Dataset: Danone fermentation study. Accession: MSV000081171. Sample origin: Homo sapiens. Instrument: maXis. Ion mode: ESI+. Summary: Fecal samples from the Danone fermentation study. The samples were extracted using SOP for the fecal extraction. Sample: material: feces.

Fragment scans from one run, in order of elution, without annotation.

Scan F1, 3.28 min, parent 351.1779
[
(351.180, 100)
(235.093, 50)
(277.103, 25)
(349.166, 24)
(349.200, 19)
(209.070, 19)
(191.063, 14)
(333.205, 13)
(307.142, 9)
(348.139, 8)
(293.120, 7)
(125.053, 7)
(161.061, 7)
(174.104, 7)
]

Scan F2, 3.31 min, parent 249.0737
[
(129.052, 100)
(249.073, 99)
(219.062, 18)
(208.086, 13)
(177.079, 11)
(190.142, 11)
(195.061, 10)
(123.119, 10)
(221.942, 10)
(200.051, 9)
(106.040, 9)
(233.157, 8)
(176.090, 8)
(208.110, 8)
]

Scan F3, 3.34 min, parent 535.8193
[
(133.086, 100)
(535.823, 72)
(527.305, 67)
(89.058, 52)
(524.829, 48)
(144.079, 46)
(177.109, 38)
(210.116, 32)
(166.090, 30)
(232.130, 21)
(131.073, 19)
(527.811, 18)
(134.087, 18)
(276.151, 14)
]

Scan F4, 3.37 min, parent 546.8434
[
(337.105, 100)
(89.060, 26)
(177.112, 19)
(133.086, 18)
(338.107, 10)
(233.075, 8)
(265.163, 7)
(188.103, 6)
(221.138, 5)
(166.093, 5)
(243.154, 5)
(276.154, 5)
(144.081, 4)
(87.045, 4)
]

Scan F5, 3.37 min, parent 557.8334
[
(557.835, 100)
(89.059, 70)
(133.085, 69)
(549.818, 40)
(546.847, 37)
(549.322, 35)
(166.090, 33)
(144.079, 27)
(550.821, 24)
(177.111, 21)
(547.346, 20)
(555.356, 17)
(188.103, 17)
(254.137, 16)
]

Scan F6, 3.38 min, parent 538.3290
[
(89.060, 100)
(133.086, 93)
(221.139, 42)
(177.113, 42)
(146.094, 24)
(155.095, 16)
(265.160, 15)
(87.043, 13)
(325.122, 11)
(337.101, 10)
(535.838, 10)
(233.077, 10)
(190.117, 9)
(337.201, 9)
]

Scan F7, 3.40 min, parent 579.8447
[
(133.085, 100)
(579.842, 88)
(571.327, 58)
(569.357, 57)
(254.147, 49)
(221.137, 43)
(144.078, 42)
(571.834, 36)
(568.859, 34)
(337.105, 32)
(89.060, 31)
(267.157, 31)
(188.100, 24)
(177.110, 23)
]

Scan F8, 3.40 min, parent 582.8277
[
(582.826, 100)
(579.846, 72)
(571.331, 42)
(89.059, 39)
(133.085, 35)
(267.155, 27)
(580.352, 24)
(232.132, 17)
(210.114, 17)
(572.344, 16)
(579.324, 15)
(571.833, 12)
(571.258, 10)
(188.105, 10)
]

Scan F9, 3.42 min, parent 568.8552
[
(133.086, 100)
(89.061, 69)
(337.101, 33)
(254.144, 32)
(567.318, 31)
(177.110, 27)
(134.089, 22)
(199.132, 22)
(124.079, 20)
(210.118, 20)
(243.156, 19)
(188.101, 16)
(277.141, 16)
(566.309, 16)
]

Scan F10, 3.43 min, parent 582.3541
[
(133.085, 100)
(89.061, 77)
(177.113, 77)
(337.103, 41)
(199.123, 33)
(221.140, 18)
(243.153, 17)
(102.068, 15)
(117.095, 15)
(579.305, 14)
(265.160, 14)
(87.046, 12)
(571.338, 11)
(579.343, 11)
]

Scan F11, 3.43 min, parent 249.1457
[
(249.148, 100)
(181.036, 12)
(195.140, 10)
(160.991, 8)
(173.065, 8)
(117.040, 7)
(227.079, 7)
(219.118, 6)
(173.182, 6)
(215.018, 6)
(118.066, 5)
(123.076, 5)
(143.084, 5)
(161.997, 5)
]

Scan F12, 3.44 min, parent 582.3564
[
(89.061, 100)
(133.086, 81)
(177.113, 68)
(337.106, 48)
(243.156, 25)
(265.168, 25)
(124.079, 25)
(155.096, 24)
(221.139, 22)
(582.352, 18)
(102.067, 18)
(80.054, 15)
(579.346, 13)
(267.151, 13)
]

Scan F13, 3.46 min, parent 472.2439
[
(180.102, 100)
(472.240, 80)
(347.158, 54)
(303.171, 38)
(181.107, 32)
(168.103, 16)
(470.272, 15)
(304.171, 13)
(261.108, 12)
(265.142, 12)
(316.117, 12)
(440.133, 11)
(413.107, 10)
(86.062, 10)
]

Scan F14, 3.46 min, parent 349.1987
[
(349.198, 100)
(347.185, 13)
(347.270, 11)
(105.034, 10)
(301.092, 9)
(247.102, 9)
(313.165, 9)
(303.128, 8)
(95.052, 7)
(258.126, 7)
(338.138, 6)
(347.030, 6)
(278.027, 6)
(304.157, 6)
]

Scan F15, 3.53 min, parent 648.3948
[
(337.105, 100)
(338.108, 11)
(133.085, 10)
(89.060, 9)
(177.109, 7)
(149.063, 6)
(199.125, 5)
(155.102, 4)
]

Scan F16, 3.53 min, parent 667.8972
[
(667.898, 100)
(133.086, 73)
(351.213, 61)
(89.059, 50)
(353.159, 49)
(659.399, 42)
(177.115, 40)
(665.418, 36)
(659.895, 32)
(665.924, 31)
(660.880, 29)
(337.206, 26)
(503.739, 26)
(179.074, 24)
]

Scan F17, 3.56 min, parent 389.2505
[
(389.252, 100)
(387.244, 3)
(369.133, 3)
(387.139, 2)
(158.093, 2)
(105.030, 2)
(147.052, 2)
(167.065, 2)
(229.087, 2)
(149.023, 2)
(339.125, 2)
(183.084, 1)
(351.114, 1)
(138.058, 1)
]

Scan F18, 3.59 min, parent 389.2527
[
(389.250, 100)
(387.224, 7)
(217.084, 4)
(135.100, 4)
(354.264, 3)
(369.113, 3)
(188.158, 3)
(353.229, 2)
(309.156, 2)
(133.101, 2)
(371.220, 2)
(202.088, 2)
(373.089, 2)
(235.103, 2)
]

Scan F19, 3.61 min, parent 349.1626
[
(349.162, 100)
(347.179, 21)
(347.110, 16)
(333.203, 10)
(329.215, 10)
(235.134, 7)
(287.162, 7)
(265.097, 6)
(324.667, 6)
(157.100, 6)
(198.029, 6)
(146.027, 6)
(167.112, 6)
(289.080, 6)
]

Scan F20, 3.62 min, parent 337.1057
[
(337.105, 100)
(335.182, 15)
(335.112, 1)
(325.072, 1)
(211.143, 1)
(280.145, 1)
(320.207, 1)
(185.098, 1)
(269.162, 1)
(333.133, 1)
]

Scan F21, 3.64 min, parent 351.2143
[
(351.213, 100)
(349.200, 16)
(153.092, 4)
(333.159, 3)
(333.202, 3)
(107.074, 3)
(188.044, 3)
(166.073, 2)
(160.048, 2)
(118.921, 2)
(228.115, 2)
(252.131, 2)
(119.087, 2)
(166.131, 2)
]

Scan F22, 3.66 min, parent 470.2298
[
(345.143, 100)
(346.144, 41)
(317.151, 11)
(233.081, 8)
(267.106, 8)
(356.108, 8)
(201.043, 7)
(271.823, 7)
(327.127, 7)
(180.108, 7)
(452.218, 7)
(468.298, 7)
(303.049, 7)
(133.089, 6)
]

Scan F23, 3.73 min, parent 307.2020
[
(182.118, 100)
(122.098, 33)
(285.058, 23)
(305.146, 22)
(137.097, 15)
(180.102, 14)
(247.183, 14)
(126.092, 13)
(183.969, 13)
(289.197, 13)
(111.120, 13)
(164.098, 12)
(183.123, 12)
(295.017, 12)
]

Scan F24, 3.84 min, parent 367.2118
[
(365.138, 100)
(367.208, 48)
(338.137, 7)
(261.096, 6)
(365.229, 6)
(365.079, 5)
(161.096, 5)
(308.198, 5)
(266.896, 5)
(269.159, 5)
(310.022, 5)
(286.185, 4)
(293.194, 4)
(99.046, 4)
]

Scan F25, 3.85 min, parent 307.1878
[
(307.187, 100)
(305.170, 8)
(299.115, 6)
(127.118, 6)
(161.062, 5)
(121.024, 5)
(305.130, 5)
(79.052, 5)
(242.081, 5)
(179.110, 5)
(269.152, 5)
(249.081, 4)
(131.082, 4)
(211.019, 4)
]

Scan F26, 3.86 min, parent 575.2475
[
(337.105, 100)
(261.111, 33)
(338.109, 15)
(262.113, 7)
]

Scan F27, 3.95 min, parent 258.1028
[
(258.103, 100)
(215.022, 79)
(197.013, 55)
(105.033, 32)
(197.083, 24)
(179.001, 21)
(164.078, 19)
(163.076, 18)
(206.090, 13)
(209.068, 11)
(160.990, 10)
(166.057, 8)
(233.031, 7)
(191.060, 7)
]

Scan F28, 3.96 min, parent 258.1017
[
(258.101, 100)
(215.022, 63)
(197.012, 45)
(197.082, 25)
(179.002, 24)
(163.075, 21)
(105.035, 15)
(164.080, 11)
(206.089, 10)
(160.990, 10)
(191.061, 7)
(117.089, 7)
(216.024, 7)
(233.032, 6)
]

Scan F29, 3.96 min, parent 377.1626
[
(258.102, 100)
(215.023, 12)
(197.012, 10)
(295.085, 8)
(259.103, 7)
(197.083, 6)
(179.001, 6)
]

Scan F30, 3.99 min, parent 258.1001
[
(258.101, 100)
(215.021, 35)
(197.013, 32)
(105.033, 27)
(163.075, 26)
(197.083, 25)
(164.079, 21)
(179.001, 17)
(206.088, 14)
(240.136, 12)
(191.062, 10)
(145.072, 8)
(117.089, 7)
(157.052, 7)
]

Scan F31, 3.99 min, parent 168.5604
[
(105.034, 100)
(166.059, 59)
(157.053, 26)
(131.002, 15)
(164.983, 12)
(135.059, 11)
(148.987, 11)
(112.991, 10)
(139.044, 7)
(111.114, 6)
(83.014, 6)
(166.021, 5)
(136.076, 5)
(165.046, 5)
]

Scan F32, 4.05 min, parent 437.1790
[
(437.182, 100)
(315.206, 84)
(435.273, 40)
(377.161, 24)
(251.125, 10)
(199.123, 9)
(258.139, 9)
(149.061, 9)
(125.094, 9)
(126.090, 9)
(353.177, 9)
(378.156, 8)
(257.125, 7)
(333.177, 7)
]

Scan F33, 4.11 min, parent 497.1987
[
(261.109, 100)
(259.094, 92)
(497.197, 79)
(260.098, 15)
(437.185, 15)
(117.070, 10)
(262.112, 9)
(377.156, 9)
(261.079, 8)
(259.029, 6)
(197.097, 5)
(175.116, 5)
(268.091, 5)
(263.113, 4)
]

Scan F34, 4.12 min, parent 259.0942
[
(259.094, 100)
(258.096, 1)
]

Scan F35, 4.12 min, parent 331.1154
[
(149.059, 100)
(331.117, 72)
(150.065, 9)
(293.224, 5)
]

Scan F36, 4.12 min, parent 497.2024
[
(259.095, 100)
(261.110, 62)
(497.202, 26)
(260.096, 17)
(262.112, 4)
]

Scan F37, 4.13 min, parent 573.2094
[
(337.105, 100)
(259.095, 40)
(261.109, 36)
(338.104, 15)
(365.139, 11)
(260.095, 7)
(262.109, 4)
]

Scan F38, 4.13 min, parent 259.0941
[
(259.094, 100)
(258.150, 1)
]

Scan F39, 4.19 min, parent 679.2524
[
(365.137, 100)
(337.106, 49)
(366.138, 14)
(471.188, 9)
(338.108, 7)
(676.390, 5)
(367.144, 4)
(448.115, 4)
]

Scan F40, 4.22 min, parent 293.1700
[
(293.172, 100)
(235.129, 34)
(93.071, 13)
(183.101, 13)
(111.083, 12)
(109.106, 12)
(123.038, 11)
(277.214, 10)
(83.085, 8)
(266.041, 8)
(132.085, 8)
(191.107, 8)
(283.128, 8)
(155.110, 8)
]

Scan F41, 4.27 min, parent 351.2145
[
(351.213, 100)
(349.199, 12)
(149.057, 8)
(195.151, 8)
(330.670, 7)
(241.130, 6)
(172.059, 5)
(251.140, 5)
(105.039, 5)
(108.053, 5)
(334.242, 4)
(161.138, 4)
(280.120, 4)
(315.191, 4)
]

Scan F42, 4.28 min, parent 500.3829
[
(261.112, 100)
(483.357, 32)
(117.091, 17)
(262.113, 14)
(497.217, 11)
(498.211, 11)
(233.176, 9)
(233.077, 8)
(179.005, 7)
(497.165, 7)
(235.128, 6)
(444.030, 6)
(292.235, 6)
(406.727, 6)
]

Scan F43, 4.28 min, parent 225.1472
[
(225.146, 100)
(207.135, 13)
(184.099, 10)
(209.158, 10)
(161.972, 9)
(95.086, 8)
(184.023, 7)
(190.058, 7)
(197.013, 7)
(196.170, 7)
(127.114, 7)
(160.999, 7)
(193.095, 7)
(200.971, 7)
]

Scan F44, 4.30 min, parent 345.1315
[
(163.076, 100)
(345.130, 62)
(179.071, 28)
(105.034, 16)
(149.061, 16)
(164.075, 13)
(343.174, 10)
(211.135, 10)
(293.212, 10)
(81.072, 8)
(95.085, 8)
(169.082, 7)
(244.088, 5)
(135.925, 5)
]

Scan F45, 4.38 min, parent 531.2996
[
(261.111, 100)
(531.292, 18)
(262.113, 17)
(529.244, 15)
(529.314, 14)
(367.202, 14)
(275.128, 13)
(331.032, 13)
(293.174, 11)
(373.145, 10)
(489.297, 10)
(277.099, 10)
(447.222, 9)
(514.136, 9)
]

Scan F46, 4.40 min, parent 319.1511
[
(319.154, 100)
(228.132, 7)
(288.127, 6)
(180.999, 6)
(233.116, 6)
(204.060, 5)
(317.165, 5)
(177.070, 5)
(290.243, 5)
(150.060, 5)
(126.093, 4)
(161.032, 4)
(179.065, 4)
(255.170, 4)
]

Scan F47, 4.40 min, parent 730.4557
[
(730.458, 100)
(605.371, 19)
(480.279, 18)
(313.190, 12)
(728.455, 10)
(219.139, 9)
(153.034, 8)
(135.122, 7)
(314.191, 7)
(392.181, 7)
(606.368, 7)
(151.157, 7)
(271.168, 7)
(479.279, 7)
]

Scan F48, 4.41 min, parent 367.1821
[
(365.136, 100)
(365.194, 10)
(163.077, 5)
(267.176, 4)
]

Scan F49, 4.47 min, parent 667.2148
[
(353.098, 100)
(337.104, 54)
(354.101, 14)
(338.109, 8)
]

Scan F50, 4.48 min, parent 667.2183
[
(353.100, 100)
(337.102, 35)
(354.103, 16)
(338.104, 8)
(351.227, 5)
(530.216, 4)
]

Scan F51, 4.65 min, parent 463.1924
[
(463.193, 100)
(347.108, 11)
(233.077, 5)
(235.084, 4)
(341.151, 4)
(461.286, 3)
(243.080, 3)
(415.254, 3)
(122.107, 3)
(308.236, 2)
(201.807, 2)
(285.102, 2)
(299.148, 2)
(429.293, 2)
]

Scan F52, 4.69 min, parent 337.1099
[
(337.105, 100)
(335.220, 12)
(269.138, 2)
(180.106, 2)
(317.254, 1)
(163.115, 1)
(105.067, 1)
(279.234, 1)
(167.148, 1)
(328.678, 1)
(187.115, 1)
(275.219, 1)
(118.063, 1)
(294.081, 1)
]

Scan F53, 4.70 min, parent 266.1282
[
(210.063, 100)
(191.039, 88)
(182.035, 70)
(237.064, 70)
(140.004, 56)
(163.006, 50)
(238.100, 47)
(219.055, 43)
(154.003, 33)
(89.024, 32)
(208.996, 29)
(266.127, 29)
(201.044, 27)
(172.974, 22)
]

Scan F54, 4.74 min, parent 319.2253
[
(319.224, 100)
(133.081, 9)
(301.164, 8)
(241.022, 7)
(192.995, 6)
(75.041, 5)
(270.096, 5)
(133.050, 5)
(151.066, 5)
(78.042, 5)
(103.075, 5)
(137.057, 5)
(317.094, 5)
(183.040, 5)
]

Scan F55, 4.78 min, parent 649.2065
[
(337.106, 100)
(335.088, 15)
(338.108, 15)
(336.092, 6)
(149.062, 4)
]

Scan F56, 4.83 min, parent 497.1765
[
(497.182, 100)
(261.111, 23)
(463.355, 7)
(371.873, 7)
(205.023, 6)
(390.482, 5)
(495.313, 5)
(259.202, 5)
(233.079, 5)
(231.185, 5)
(456.332, 5)
(494.312, 5)
(416.302, 5)
(170.131, 4)
]

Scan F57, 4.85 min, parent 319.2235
[
(319.222, 100)
(317.188, 10)
(151.063, 10)
(119.056, 8)
(230.755, 8)
(95.084, 7)
(160.992, 7)
(146.083, 6)
(215.021, 6)
(105.037, 6)
(106.036, 6)
(201.145, 6)
(211.077, 6)
(247.081, 6)
]

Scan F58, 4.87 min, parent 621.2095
[
(307.093, 100)
(337.104, 45)
(308.097, 22)
(307.042, 7)
(386.152, 6)
(239.115, 5)
(619.403, 5)
(379.107, 5)
(461.740, 5)
(550.524, 5)
(465.311, 5)
(233.086, 5)
(265.931, 4)
(309.116, 4)
]

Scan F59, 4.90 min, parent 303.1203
[
(303.122, 100)
(187.121, 12)
(215.018, 11)
(145.085, 8)
(213.243, 8)
(105.031, 7)
(185.085, 6)
(242.105, 6)
(123.120, 6)
(227.199, 6)
(285.069, 6)
(172.128, 6)
(252.018, 6)
(181.088, 6)
]

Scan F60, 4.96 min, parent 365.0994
[
(365.103, 100)
(151.097, 3)
(205.117, 3)
(251.030, 3)
(349.215, 2)
(363.177, 2)
(363.213, 2)
(363.262, 2)
(343.411, 2)
(347.238, 2)
(363.147, 2)
(323.075, 2)
(337.103, 2)
(149.055, 2)
]

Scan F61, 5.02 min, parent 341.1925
[
(163.076, 100)
(341.197, 44)
(105.034, 30)
(339.117, 14)
(339.256, 8)
(164.083, 8)
(339.202, 6)
(215.006, 6)
(316.138, 5)
(135.080, 5)
(105.008, 5)
(248.043, 4)
(79.056, 4)
(132.055, 4)
]

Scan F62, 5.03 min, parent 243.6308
[
(232.126, 100)
(109.101, 95)
(123.086, 31)
(207.173, 30)
(193.016, 27)
(215.025, 26)
(81.068, 23)
(217.152, 21)
(223.172, 21)
(242.100, 21)
(147.114, 20)
(154.945, 20)
(179.188, 20)
(192.954, 20)
]

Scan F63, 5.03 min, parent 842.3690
[
(781.334, 100)
(782.325, 56)
(601.260, 45)
(721.313, 41)
(279.171, 38)
(339.197, 30)
(661.270, 30)
(662.293, 28)
(783.326, 27)
(129.071, 24)
(722.303, 23)
(541.240, 23)
(602.261, 22)
(423.212, 21)
]

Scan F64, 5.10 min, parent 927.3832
[
(927.385, 100)
(923.014, 38)
(924.017, 19)
(867.347, 16)
(305.189, 9)
(868.365, 9)
(807.336, 8)
(687.301, 6)
(205.099, 5)
(869.385, 5)
(790.994, 5)
(567.239, 4)
(155.082, 4)
(628.281, 3)
]

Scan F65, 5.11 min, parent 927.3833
[
(927.387, 100)
(923.014, 24)
(867.359, 14)
(924.018, 9)
(868.368, 7)
(807.338, 4)
(305.189, 4)
(567.254, 3)
(925.017, 3)
(627.278, 3)
(790.988, 3)
(365.207, 2)
(678.976, 2)
(129.068, 2)
]

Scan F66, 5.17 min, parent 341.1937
[
(341.192, 100)
(163.075, 67)
(105.035, 16)
(339.111, 10)
(321.278, 4)
(248.246, 4)
(305.213, 4)
(81.069, 3)
(121.103, 3)
(217.065, 3)
(323.083, 3)
(338.115, 3)
(137.076, 3)
(257.041, 3)
]

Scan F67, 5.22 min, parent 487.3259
[
(487.329, 100)
(172.951, 12)
(445.277, 11)
(485.220, 11)
(261.110, 10)
(456.182, 10)
(317.147, 9)
(369.186, 9)
(375.138, 8)
(367.062, 8)
(111.112, 8)
(253.049, 8)
(200.116, 7)
(458.287, 7)
]

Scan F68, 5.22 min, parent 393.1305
[
(393.129, 100)
(391.252, 17)
(391.204, 11)
(387.288, 10)
(179.064, 8)
(89.063, 8)
(137.133, 8)
(191.179, 7)
(238.177, 7)
(231.112, 7)
(377.381, 7)
(276.814, 7)
(121.061, 6)
(202.163, 6)
]

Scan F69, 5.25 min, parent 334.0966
[
(149.060, 100)
(334.097, 14)
(150.063, 14)
(105.034, 10)
]

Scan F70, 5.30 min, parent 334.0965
[
(149.060, 100)
(334.097, 24)
(150.063, 14)
(105.034, 11)
(215.023, 4)
]

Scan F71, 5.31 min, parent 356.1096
[
(149.059, 100)
(356.109, 22)
(105.032, 12)
(197.012, 4)
]

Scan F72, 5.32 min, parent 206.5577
[
(105.034, 100)
(197.012, 53)
(195.050, 45)
(204.056, 19)
(165.113, 17)
(179.004, 15)
(150.985, 10)
(133.106, 7)
(160.992, 7)
(195.199, 6)
(186.048, 6)
(197.106, 6)
(107.130, 5)
(168.994, 5)
]

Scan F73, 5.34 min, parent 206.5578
[
(105.033, 100)
(195.051, 32)
(179.003, 23)
(204.052, 20)
(197.014, 19)
(165.114, 9)
(168.999, 7)
(128.959, 7)
(106.030, 6)
(195.010, 6)
(148.087, 5)
(160.980, 5)
]

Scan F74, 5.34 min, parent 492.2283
[
(334.097, 100)
(149.060, 18)
(105.034, 10)
(335.100, 10)
(475.105, 7)
(215.022, 6)
(197.013, 5)
(389.088, 4)
]

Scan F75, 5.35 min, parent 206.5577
[
(105.034, 100)
(197.013, 28)
(195.053, 26)
(179.001, 18)
(165.110, 12)
(204.056, 11)
(160.990, 11)
(117.001, 10)
(187.110, 9)
(150.987, 9)
(124.087, 5)
(148.082, 5)
(189.039, 5)
(198.021, 5)
]

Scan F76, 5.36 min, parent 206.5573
[
(105.034, 100)
(197.013, 66)
(195.052, 25)
(165.113, 22)
(77.038, 19)
(179.003, 17)
(148.085, 15)
(160.990, 10)
(204.052, 9)
(195.095, 9)
(166.095, 9)
(173.059, 8)
(195.162, 7)
(155.979, 6)
]

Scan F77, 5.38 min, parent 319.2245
[
(151.063, 100)
(319.223, 97)
(149.058, 92)
(150.062, 85)
(265.120, 21)
(105.034, 20)
(89.021, 19)
(299.265, 19)
(179.003, 17)
(317.136, 15)
(274.255, 15)
(96.056, 14)
(106.036, 14)
(147.116, 13)
]

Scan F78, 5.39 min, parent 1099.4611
[
(1099.459, 100)
(1039.435, 13)
(1040.451, 7)
(979.422, 6)
(919.408, 5)
(859.363, 5)
(739.335, 4)
(980.420, 4)
(169.103, 4)
(251.145, 3)
(477.260, 3)
(1096.495, 3)
(445.221, 3)
(417.249, 3)
]

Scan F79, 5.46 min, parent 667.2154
[
(337.105, 100)
(338.108, 30)
(339.249, 13)
(373.226, 13)
(353.102, 8)
(391.239, 7)
(355.216, 7)
]

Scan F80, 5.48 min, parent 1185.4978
[
(1185.493, 100)
(1125.482, 13)
(1065.445, 10)
(1126.480, 7)
(1067.465, 6)
(1006.447, 5)
(1005.433, 5)
(885.388, 4)
(1127.483, 4)
(945.399, 4)
(946.409, 3)
(1181.528, 3)
(205.099, 3)
(337.098, 3)
]

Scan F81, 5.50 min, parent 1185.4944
[
(1185.495, 100)
(1125.467, 13)
(1065.445, 11)
(1126.473, 10)
(1005.442, 8)
(1066.449, 7)
(885.382, 5)
(563.306, 4)
(825.365, 4)
(825.326, 3)
(946.423, 3)
(945.410, 3)
(1127.482, 3)
(1181.544, 3)
]

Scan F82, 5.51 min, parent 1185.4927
[
(1185.497, 100)
(1065.445, 10)
(1066.461, 8)
(1125.476, 8)
(945.423, 8)
(1126.489, 6)
(503.277, 5)
(1005.457, 4)
(1127.472, 4)
(825.359, 4)
(885.389, 4)
(383.240, 3)
(1006.438, 3)
(563.320, 3)
]

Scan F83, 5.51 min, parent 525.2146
[
(261.107, 100)
(157.084, 89)
(305.101, 45)
(410.126, 38)
(409.124, 29)
(262.120, 24)
(403.181, 24)
(522.305, 24)
(166.128, 22)
(523.312, 22)
(471.339, 20)
(507.302, 20)
(150.058, 19)
(408.108, 18)
]

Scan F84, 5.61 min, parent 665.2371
[
(351.121, 100)
(337.105, 81)
(352.123, 19)
(338.110, 16)
(663.435, 5)
]

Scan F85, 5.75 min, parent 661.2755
[
(347.160, 100)
(337.105, 63)
(348.160, 30)
(345.179, 21)
(338.112, 17)
(365.133, 15)
(291.095, 13)
(335.218, 10)
(144.080, 9)
(149.059, 8)
(334.197, 8)
(337.242, 7)
(496.347, 7)
(445.287, 7)
]

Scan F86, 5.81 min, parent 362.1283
[
(163.075, 100)
(362.128, 26)
(105.033, 24)
(164.079, 13)
]

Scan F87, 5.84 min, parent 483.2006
[
(483.200, 100)
(313.275, 11)
(481.211, 10)
(480.315, 10)
(339.290, 7)
(163.076, 6)
(233.083, 5)
(480.209, 5)
(308.294, 4)
(481.321, 4)
(133.084, 4)
(105.032, 3)
(313.243, 3)
(216.066, 3)
]

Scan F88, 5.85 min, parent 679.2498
[
(337.105, 100)
(365.136, 61)
(338.108, 19)
(366.139, 12)
]

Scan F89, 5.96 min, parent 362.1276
[
(163.075, 100)
(105.034, 23)
(164.079, 13)
(362.127, 10)
]

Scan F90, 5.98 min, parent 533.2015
[
(362.129, 100)
(163.076, 23)
(503.138, 14)
(105.033, 14)
(363.131, 11)
(399.112, 9)
(215.022, 5)
(301.109, 5)
(504.145, 5)
(197.013, 5)
(521.148, 5)
]

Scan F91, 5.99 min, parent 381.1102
[
(381.113, 100)
(301.253, 18)
(379.164, 15)
(123.117, 14)
(320.265, 12)
(105.035, 12)
(361.273, 12)
(261.082, 10)
(133.099, 9)
(317.147, 9)
(135.070, 9)
(171.844, 9)
(141.091, 8)
(347.265, 8)
]
